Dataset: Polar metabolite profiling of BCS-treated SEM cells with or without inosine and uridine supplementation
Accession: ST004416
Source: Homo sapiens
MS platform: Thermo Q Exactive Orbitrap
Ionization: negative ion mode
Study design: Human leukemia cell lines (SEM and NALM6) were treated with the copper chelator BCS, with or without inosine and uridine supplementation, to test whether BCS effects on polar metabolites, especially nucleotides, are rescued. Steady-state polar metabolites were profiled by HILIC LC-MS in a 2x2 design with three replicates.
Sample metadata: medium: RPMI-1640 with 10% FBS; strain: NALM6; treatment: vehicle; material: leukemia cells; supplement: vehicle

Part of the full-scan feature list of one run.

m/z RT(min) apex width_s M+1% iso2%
143.036 14.68 3.0e4 11 - -
126.906 14.68 3.0e4 26 - -
123.058 14.68 2.7e4 31 - -
194.907 14.70 1.0e6 60 - -
384.003 14.70 2.4e5 16 17 -
141.021 14.70 1.4e5 16 - -
394.938 14.70 8.1e4 107 - -
715.944 14.70 4.1e4 26 - -
373.972 14.70 2.7e4 25 - -
194.047 14.70 2.5e4 13 - -
229.977 14.72 1.1e6 25 8 5
185.988 14.72 4.2e5 30 - -
275.041 14.72 1.3e5 14 - -
273.883 14.72 7.1e4 50 - -
108.005 14.72 3.5e4 61 - -
196.977 14.72 3.2e4 6 - -
477.052 14.72 3.1e4 22 - -
312.008 14.74 1.4e5 121 - -
155.990 14.74 5.4e4 28 - -
207.013 14.74 4.0e4 20 - -
419.047 14.74 3.6e4 18 - -
289.029 14.74 2.8e4 20 - -
137.045 14.74 2.7e4 18 - -
206.047 14.74 2.5e4 37 - -
254.982 14.76 1.2e6 16 7 5
360.971 14.76 3.0e4 11 - -
359.026 14.76 2.6e4 18 - -
305.015 14.78 5.8e4 20 - -
108.023 14.78 3.7e4 36 - -
276.932 14.78 3.4e4 152 - -
238.892 14.78 3.1e4 31 - -
170.996 14.78 3.0e4 12 - -
298.987 14.80 7.1e4 30 - -
205.000 14.80 2.6e4 19 - -
479.068 14.82 5.9e4 26 - -
174.938 14.82 3.2e4 22 - -
365.036 14.82 3.1e4 16 - -
287.041 14.82 3.0e4 16 - -
391.982 14.82 2.9e4 41 - -
492.932 14.82 2.8e4 25 - -
586.993 14.82 2.6e4 24 - -
607.939 14.82 2.5e4 8 - -
390.031 14.84 5.4e4 17 - -
379.052 14.84 3.3e4 11 - -
121.001 14.84 3.1e4 12 - -
183.001 14.84 3.0e4 10 - -
289.057 14.84 2.9e4 11 - -
369.003 14.86 5.1e4 20 - -
126.987 14.86 3.7e4 73 - -
377.037 14.86 3.2e4 14 - -
198.972 14.86 3.1e4 17 - -
217.977 14.86 2.9e4 13 - -
138.021 14.88 6.2e5 11 - -
312.894 14.88 3.2e4 11 - -
198.987 14.88 2.5e4 23 - -
572.001 14.90 4.5e4 34 - -
186.115 14.90 2.5e4 12 - -
138.021 14.92 6.8e5 28 - -
89.024 14.92 6.4e5 10 - -
298.914 14.92 7.9e4 175 - -
494.890 14.92 5.0e4 66 - -
155.011 14.92 3.3e4 34 - -
241.218 14.92 3.0e4 53 - -
127.041 14.92 2.9e4 25 - -
323.983 14.94 4.3e4 31 - -
94.978 14.94 3.0e4 31 - -
151.995 14.94 3.0e4 42 - -
309.916 14.96 4.8e4 113 - -
203.021 14.96 3.4e4 13 - -
426.955 14.98 4.3e5 22 14 -
378.988 14.98 3.7e5 20 19 -
511.887 14.98 2.9e4 10 - -
123.058 14.98 2.6e4 7 - -
222.983 14.98 2.5e4 8 - -
258.921 15.00 2.0e5 227 - -
124.005 15.00 4.4e4 17 - -
185.083 15.00 3.4e4 47 - -
275.979 15.00 3.3e4 25 - -
303.036 15.02 2.8e4 14 - -
336.327 15.02 2.7e4 25 - -
322.980 15.04 2.6e5 30 - -
152.982 15.04 3.9e4 90 - -
175.018 15.04 3.6e4 24 - -
76.970 15.06 4.2e5 58 - -
112.990 15.06 2.5e5 74 - -
508.927 15.06 6.8e4 20 - -
260.918 15.06 4.2e4 8 - -
212.003 15.06 4.1e4 86 - -
168.083 15.06 3.3e4 37 - -
80.965 15.08 8.0e5 59 - -
89.024 15.08 6.6e5 12 - -
87.009 15.08 3.8e5 18 - -
822.931 15.08 1.3e5 16 34 -
510.886 15.08 1.0e5 22 - -
432.942 15.08 9.0e4 23 - -
185.119 15.08 3.7e4 24 - -
216.993 15.08 3.6e4 22 - -
235.171 15.08 3.5e4 110 - -
411.189 15.08 3.1e4 11 - -
360.971 15.08 2.8e4 11 - -
127.078 15.08 2.6e4 24 - -
212.974 15.10 2.3e5 25 - -
167.977 15.10 1.6e5 23 16 -
806.936 15.10 9.0e4 24 39 29
410.738 15.10 6.7e4 10 - -
257.925 15.10 6.0e4 64 - -
102.742 15.10 5.7e4 24 - -
292.982 15.12 4.6e4 24 - -
488.937 15.12 4.3e4 25 - -
324.976 15.12 3.8e4 18 - -
217.977 15.12 3.4e4 40 - -
173.083 15.12 3.3e4 119 - -
228.014 15.12 3.2e4 48 - -
157.052 15.12 3.1e4 29 - -
127.005 15.14 5.0e5 19 - -
410.983 15.14 1.4e5 30 - -
414.951 15.14 5.8e4 24 - -
355.042 15.14 3.4e4 14 - -
151.053 15.14 3.2e4 68 - -
317.015 15.14 3.1e4 35 - -
341.109 15.14 2.7e4 14 - -
136.941 15.16 3.3e4 57 - -
297.883 15.16 3.0e4 36 - -
824.929 15.16 2.8e4 12 - -
411.180 15.18 5.0e4 10 - -
153.993 15.18 4.5e4 53 - -
130.052 15.18 2.7e4 22 - -
297.918 15.18 2.5e4 8 - -
454.923 15.20 4.8e4 22 - -
169.989 15.20 4.6e4 61 - -
156.956 15.20 3.2e4 8 - -
124.989 15.20 2.8e4 11 - -
261.062 15.20 2.7e4 5 - -
174.963 15.20 2.7e4 13 - -
138.021 15.22 6.8e5 7 - -
410.734 15.22 4.6e4 6 - -
358.881 15.22 3.5e4 116 - -
185.156 15.22 2.8e4 18 - -
74.994 15.24 6.4e4 261 - -
398.957 15.24 4.3e4 27 - -
218.945 15.24 4.0e4 124 - -
198.987 15.24 3.4e4 13 - -
235.122 15.24 3.2e4 22 - -
207.024 15.24 2.5e4 8 - -
129.021 15.26 1.3e6 25 - -
228.999 15.26 1.5e5 14 - -
176.934 15.26 3.1e4 28 - -
89.024 15.28 6.1e5 6 - -
220.937 15.28 6.2e4 143 - -
225.005 15.28 3.9e4 31 - -
320.896 15.30 5.7e4 125 - -
335.008 15.32 1.9e5 28 - -
268.046 15.34 4.3e4 37 - -
132.032 15.34 2.8e4 22 - -
336.869 15.34 2.8e4 32 - -
226.182 15.34 2.6e4 27 - -
173.047 15.34 2.6e4 11 - -
365.994 15.36 7.6e4 29 - -
124.005 15.36 4.1e4 13 - -
263.475 15.36 2.5e4 11 - -
182.994 15.36 2.5e4 16 - -
118.024 15.36 2.5e4 12 - -
96.960 15.38 6.5e5 16 - -
89.024 15.38 6.0e5 10 - -
175.018 15.38 4.9e4 19 - -
280.903 15.38 4.4e4 120 - -
121.001 15.38 2.7e4 7 - -
138.021 15.40 6.9e5 8 - -
271.987 15.40 2.4e5 16 11 -
141.003 15.40 1.8e5 21 - -
333.010 15.40 3.3e4 35 - -
336.012 15.40 3.1e4 24 - -
183.114 15.40 3.0e4 6 - -
108.023 15.40 2.6e4 23 - -
129.021 15.42 1.4e6 18 - -
395.000 15.42 3.7e4 77 - -
174.938 15.42 3.6e4 75 - -
143.036 15.42 3.2e4 16 - -
301.020 15.42 2.8e4 39 - -
389.986 15.44 3.1e4 27 - -
373.972 15.44 3.0e4 13 - -
446.943 15.46 5.9e4 25 - -
468.958 15.46 4.1e4 75 - -
217.036 15.46 3.5e4 19 - -
389.048 15.46 3.0e4 10 - -
200.003 15.46 2.7e4 16 - -
337.898 15.46 2.5e4 14 - -
245.954 15.48 9.3e4 27 - -
549.932 15.48 6.7e4 28 - -
241.036 15.48 5.4e4 74 - -
238.892 15.48 2.8e4 22 - -
112.939 15.48 2.5e4 25 - -
184.992 15.50 6.7e4 21 - -
175.018 15.50 4.8e4 21 - -
279.939 15.50 3.0e4 36 - -
138.972 15.50 2.8e4 53 - -
261.025 15.50 2.6e4 17 - -
444.948 15.52 3.7e5 24 17 -
356.976 15.52 4.5e4 60 - -
408.003 15.52 4.1e4 19 - -
171.001 15.52 4.0e4 87 - -
570.998 15.54 1.4e5 77 - -
444.965 15.54 1.2e5 18 - -
790.941 15.54 8.0e4 43 34 -
394.944 15.54 5.9e4 15 - -
450.948 15.54 3.6e4 69 - -
484.880 15.54 3.0e4 34 - -
328.031 15.54 2.9e4 21 - -
277.943 15.56 2.5e5 124 10 -
245.972 15.56 2.4e5 125 - -
359.026 15.56 6.6e4 21 - -
159.067 15.56 3.4e4 29 - -
390.032 15.56 3.3e4 5 - -
123.058 15.56 3.0e4 66 - -
156.956 15.56 2.9e4 36 - -
351.057 15.56 2.9e4 17 - -
206.031 15.56 2.8e4 27 - -
197.997 15.56 2.8e4 29 - -
169.027 15.56 2.6e4 39 - -
390.473 15.58 7.3e4 24 - -
253.002 15.58 3.6e4 130 - -
150.003 15.58 3.4e4 8 - -
185.970 15.58 3.3e4 72 - -
289.029 15.58 2.9e4 7 - -
391.982 15.58 2.7e4 19 - -
586.993 15.60 4.0e4 64 - -
487.200 15.60 3.4e4 71 - -
82.954 15.60 2.6e4 29 - -
258.894 15.60 2.6e4 8 - -
247.987 15.62 4.9e4 31 - -
499.149 15.62 4.1e4 81 - -
593.977 15.62 3.4e4 21 - -
108.023 15.64 2.9e4 15 - -
259.046 15.64 2.7e4 46 - -
389.475 15.66 3.6e5 27 31 -
80.965 15.68 7.4e5 6 - -
394.938 15.68 8.6e4 105 - -
352.014 15.68 3.9e4 30 - -
292.892 15.68 3.6e4 31 - -
197.978 15.68 3.0e4 23 - -
244.994 15.68 3.0e4 15 - -
779.962 15.70 3.1e5 27 40 27
175.033 15.72 5.5e4 108 - -
123.030 15.72 3.2e4 16 - -
791.944 15.72 3.0e4 12 - -
207.013 15.74 3.1e4 45 - -
184.962 15.76 4.3e4 43 - -
134.962 15.76 3.9e4 127 - -
337.042 15.78 3.8e4 40 - -
187.062 15.78 3.6e4 40 - -
312.894 15.78 3.1e4 66 - -
216.993 15.78 2.6e4 10 - -
607.938 15.80 3.8e4 23 - -
217.036 15.80 3.0e4 64 - -
200.003 15.80 2.6e4 10 - -
395.174 15.80 2.5e4 34 - -
90.028 15.80 2.5e4 11 - -
363.977 15.82 3.9e5 23 14 -
428.933 15.82 3.7e4 124 - -
293.997 15.82 3.6e4 46 - -
185.010 15.84 2.8e4 16 - -
405.031 15.86 1.4e5 16 16 -
336.898 15.86 8.4e4 157 - -
265.148 15.86 5.3e4 72 - -
277.056 15.86 3.2e4 50 - -
124.989 15.86 3.0e4 59 - -
394.758 15.86 2.8e4 19 - -
391.982 15.86 2.6e4 36 - -
354.879 15.86 2.6e4 36 - -
593.978 15.86 2.5e4 7 - -
129.021 15.88 1.4e6 18 - -
217.977 15.88 4.0e4 73 - -
151.995 15.88 3.2e4 24 - -
176.934 15.88 2.9e4 109 - -
361.041 15.88 2.6e4 8 - -
572.001 15.90 3.7e4 76 - -
353.975 15.90 3.0e4 21 - -
184.026 15.90 2.5e4 54 - -
163.016 15.92 2.7e4 18 - -
221.083 15.92 2.6e4 25 - -
242.961 15.92 2.5e4 54 - -
351.057 15.92 2.5e4 14 - -
288.975 15.94 4.3e4 116 - -
360.971 15.94 4.0e4 59 - -
274.880 15.94 2.7e4 24 - -
337.998 15.96 4.0e4 25 - -
309.985 15.96 2.9e4 17 - -
183.001 15.96 2.9e4 14 - -
123.021 15.96 2.6e4 23 - -
279.939 15.96 2.6e4 6 - -
381.988 15.98 6.6e5 21 16 6
126.906 15.98 2.8e4 41 - -
550.919 16.00 3.8e4 70 - -
368.056 16.00 3.3e4 94 - -
152.048 16.00 2.9e4 62 - -
185.083 16.02 2.7e4 46 - -
89.024 16.04 6.5e5 39 - -
394.986 16.04 7.6e4 45 - -
501.216 16.04 3.7e4 72 - -
330.980 16.04 3.6e4 93 - -
326.052 16.06 3.7e4 22 - -
153.993 16.08 3.2e4 17 - -
482.961 16.08 2.8e4 34 - -
163.053 16.08 2.5e4 8 - -
335.902 16.10 3.1e4 21 - -
77.970 16.10 2.9e4 19 - -
332.897 16.10 2.6e4 6 - -
129.021 16.12 1.5e6 65 - -
172.959 16.12 8.8e5 145 - -
389.986 16.12 4.2e4 58 - -
485.134 16.12 3.8e4 83 - -
124.005 16.12 3.7e4 62 - -
314.006 16.12 3.6e4 86 - -
222.983 16.12 3.6e4 97 - -
112.014 16.12 3.5e4 121 - -
175.018 16.14 5.2e4 50 - -
393.999 16.14 4.5e4 21 - -
350.861 16.14 4.2e4 80 - -
199.026 16.14 4.0e4 17 - -
128.037 16.16 8.2e5 25 - -
80.965 16.16 7.0e5 57 - -
533.059 16.16 7.8e4 18 - -
219.042 16.16 3.3e4 70 - -
287.953 16.16 3.1e4 14 - -
593.977 16.16 2.8e4 10 - -
433.932 16.18 3.7e4 11 - -
150.003 16.18 2.7e4 30 - -
185.156 16.18 2.5e4 16 - -
261.966 16.20 1.4e5 36 - -
431.970 16.20 5.8e4 22 - -
196.980 16.20 2.8e4 13 - -
175.087 16.20 2.7e4 45 - -
157.052 16.22 2.9e4 48 - -
198.987 16.22 2.8e4 8 - -
175.034 16.24 5.2e4 59 - -
312.894 16.24 3.3e4 51 - -
136.941 16.24 2.9e4 70 - -
406.903 16.26 1.5e5 97 - -
172.831 16.26 4.1e4 47 - -
188.987 16.26 3.4e4 57 - -
333.019 16.28 3.4e4 8 - -
459.041 16.28 3.1e4 10 - -
174.963 16.28 3.0e4 35 - -
458.909 16.28 2.8e4 17 - -
408.899 16.28 2.7e4 27 - -
513.164 16.28 2.6e4 33 - -
167.019 16.28 2.5e4 19 - -
128.037 16.30 7.8e5 8 - -
87.009 16.30 4.2e5 66 - -
484.880 16.30 3.8e4 34 - -
279.939 16.30 3.0e4 11 - -
168.837 16.32 4.8e4 52 - -
392.864 16.32 3.9e4 83 - -
94.977 16.32 3.1e4 18 - -
329.925 16.32 3.0e4 73 - -
156.003 16.32 2.6e4 17 - -
369.988 16.34 1.6e5 16 16 -
206.031 16.34 3.2e4 35 - -
76.970 16.36 3.7e5 75 - -
152.048 16.36 3.5e4 34 - -
108.023 16.36 3.3e4 57 - -
151.041 16.36 2.8e4 81 - -
200.003 16.36 2.5e4 13 - -
264.899 16.36 2.5e4 12 - -
331.031 16.38 2.9e4 21 - -
189.041 16.38 2.8e4 62 - -
334.003 16.38 2.8e4 11 - -
138.021 16.40 6.5e5 6 - -
175.018 16.40 5.2e4 25 - -
207.013 16.40 4.4e4 53 - -
210.984 16.40 2.8e4 11 - -
339.057 16.40 2.7e4 27 - -
126.906 16.40 2.7e4 23 - -
170.834 16.42 5.9e4 56 - -
258.894 16.42 3.6e4 78 - -
234.922 16.42 3.4e4 57 - -
89.024 16.44 6.1e5 12 4 -
407.902 16.44 3.7e4 100 - -
78.959 16.44 3.1e4 42 - -
153.993 16.44 2.7e4 7 - -
401.960 16.46 8.9e5 17 16 9
425.971 16.46 3.9e5 19 19 -
158.977 16.46 2.9e5 17 - -
112.990 16.46 1.9e5 8 - -
328.925 16.46 1.5e5 145 - -
442.962 16.46 7.0e4 79 - -
283.962 16.46 5.6e4 50 - -
126.987 16.46 3.5e4 53 - -
155.011 16.46 3.2e4 53 - -
207.024 16.46 2.6e4 7 - -
356.977 16.48 2.5e4 7 - -
527.957 16.50 2.6e4 25 - -
138.021 16.52 6.1e5 8 - -
399.021 16.52 6.0e4 17 - -
197.978 16.52 3.1e4 27 - -
310.902 16.54 4.8e4 84 - -
236.912 16.54 4.6e4 133 - -
288.909 16.54 4.2e4 75 - -
196.980 16.54 3.7e4 53 - -
127.053 16.54 2.9e4 42 - -
